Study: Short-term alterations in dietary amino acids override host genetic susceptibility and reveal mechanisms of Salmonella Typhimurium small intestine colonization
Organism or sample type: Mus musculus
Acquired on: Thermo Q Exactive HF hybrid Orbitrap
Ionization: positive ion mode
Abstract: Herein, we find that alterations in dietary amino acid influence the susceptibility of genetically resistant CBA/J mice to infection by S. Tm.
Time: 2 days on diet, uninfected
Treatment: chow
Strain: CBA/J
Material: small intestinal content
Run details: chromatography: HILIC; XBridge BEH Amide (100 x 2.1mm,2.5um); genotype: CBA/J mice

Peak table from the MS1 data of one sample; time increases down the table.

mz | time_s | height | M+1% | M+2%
431.225 | 475 | 1.2e6 | - | -
763.942 | 475 | 3.4e6 | 73 | -
206.102 | 475 | 1.0e6 | - | -
324.130 | 475 | 5.8e5 | - | -
267.127 | 475 | 5.6e5 | - | -
518.246 | 475 | 4.7e5 | 19 | -
290.134 | 476 | 2.2e6 | - | -
459.197 | 476 | 2.1e6 | - | -
534.241 | 476 | 1.6e6 | 22 | -
190.119 | 476 | 7.4e5 | 10 | -
331.125 | 476 | 5.5e5 | - | -
287.117 | 477 | 1.6e6 | 14 | 5
191.103 | 477 | 1.6e6 | 10 | -
388.182 | 477 | 1.1e6 | 20 | -
361.198 | 477 | 9.2e5 | 18 | -
291.130 | 477 | 7.3e5 | 12 | -
460.201 | 477 | 4.5e5 | - | -
230.114 | 477 | 2.7e6 | - | -
482.191 | 477 | 2.4e6 | 15 | 4
617.814 | 477 | 1.1e6 | 62 | -
88.040 | 477 | 5.3e5 | - | -
333.177 | 478 | 4.8e5 | 15 | -
167.118 | 478 | 1.1e6 | 11 | -
288.075 | 478 | 6.5e5 | - | -
239.114 | 478 | 5.7e5 | - | -
409.181 | 478 | 5.1e5 | - | -
322.107 | 478 | 4.8e5 | - | -
156.077 | 478 | 4.7e5 | - | -
248.113 | 478 | 4.2e5 | - | -
244.093 | 478 | 6.8e5 | 13 | -
200.103 | 479 | 1.3e6 | 9 | -
348.176 | 479 | 1.1e6 | 14 | -
492.242 | 479 | 9.2e5 | 61 | -
387.271 | 479 | 6.1e5 | 16 | -
314.109 | 479 | 3.3e6 | 14 | 2
368.229 | 479 | 6.1e5 | - | -
737.335 | 479 | 4.7e5 | 83 | -
274.103 | 480 | 5.4e5 | - | -
403.230 | 480 | 4.5e5 | 17 | -
219.098 | 480 | 2.0e6 | 10 | -
252.171 | 480 | 1.3e6 | 16 | -
622.356 | 480 | 1.2e6 | - | -
360.187 | 480 | 5.3e5 | - | -
189.087 | 481 | 2.3e6 | 8 | -
184.108 | 481 | 1.2e6 | - | -
376.171 | 481 | 1.0e6 | 16 | -
746.355 | 482 | 4.3e5 | 68 | -
860.415 | 482 | 1.2e6 | - | -
87.056 | 482 | 7.7e5 | - | -
199.121 | 482 | 6.7e5 | - | -
639.309 | 482 | 5.8e5 | 32 | -
294.181 | 482 | 4.4e5 | 17 | -
564.213 | 483 | 1.3e6 | 23 | -
561.811 | 483 | 5.8e5 | 53 | -
116.034 | 483 | 5.4e5 | - | -
859.913 | 483 | 2.4e6 | - | -
242.113 | 483 | 4.4e5 | - | -
182.092 | 483 | 2.1e6 | - | -
419.177 | 483 | 7.0e5 | 22 | -
417.180 | 483 | 5.8e5 | - | -
483.256 | 484 | 6.4e5 | - | -
366.213 | 484 | 5.5e5 | - | -
859.412 | 484 | 2.8e6 | - | -
860.916 | 484 | 4.4e5 | - | -
260.197 | 484 | 3.1e6 | 15 | -
326.182 | 485 | 8.6e5 | - | -
606.309 | 485 | 5.4e5 | - | -
230.186 | 485 | 4.8e5 | - | -
687.440 | 485 | 8.4e5 | 32 | 7
361.171 | 485 | 2.0e6 | 16 | -
901.426 | 486 | 8.2e5 | - | -
231.145 | 486 | 1.5e6 | - | -
184.027 | 486 | 8.4e5 | - | -
177.087 | 486 | 2.9e6 | 7 | -
204.098 | 487 | 1.5e6 | - | -
441.216 | 487 | 4.9e5 | 22 | -
113.090 | 487 | 2.9e6 | 3 | -
269.161 | 487 | 1.4e6 | - | -
83.061 | 487 | 1.3e6 | - | -
511.251 | 487 | 6.3e5 | 23 | -
113.084 | 488 | 6.0e5 | - | -
230.077 | 488 | 5.9e5 | - | -
304.150 | 488 | 5.5e5 | 15 | -
333.165 | 488 | 4.3e5 | - | -
393.286 | 489 | 1.7e6 | 24 | -
316.150 | 489 | 4.6e5 | 17 | -
301.114 | 489 | 1.1e6 | - | -
226.080 | 489 | 5.1e5 | - | -
415.193 | 489 | 4.2e5 | - | -
319.140 | 489 | 4.9e5 | - | -
159.076 | 490 | 2.6e6 | - | -
343.197 | 490 | 1.4e6 | 18 | -
303.155 | 490 | 5.3e5 | - | -
475.251 | 490 | 4.3e5 | - | -
264.071 | 490 | 5.6e5 | 15 | -
187.071 | 490 | 4.6e5 | - | -
320.145 | 490 | 1.0e6 | 15 | -
228.050 | 491 | 9.1e5 | - | -
379.128 | 491 | 7.7e5 | - | -
337.110 | 491 | 4.8e5 | 15 | -
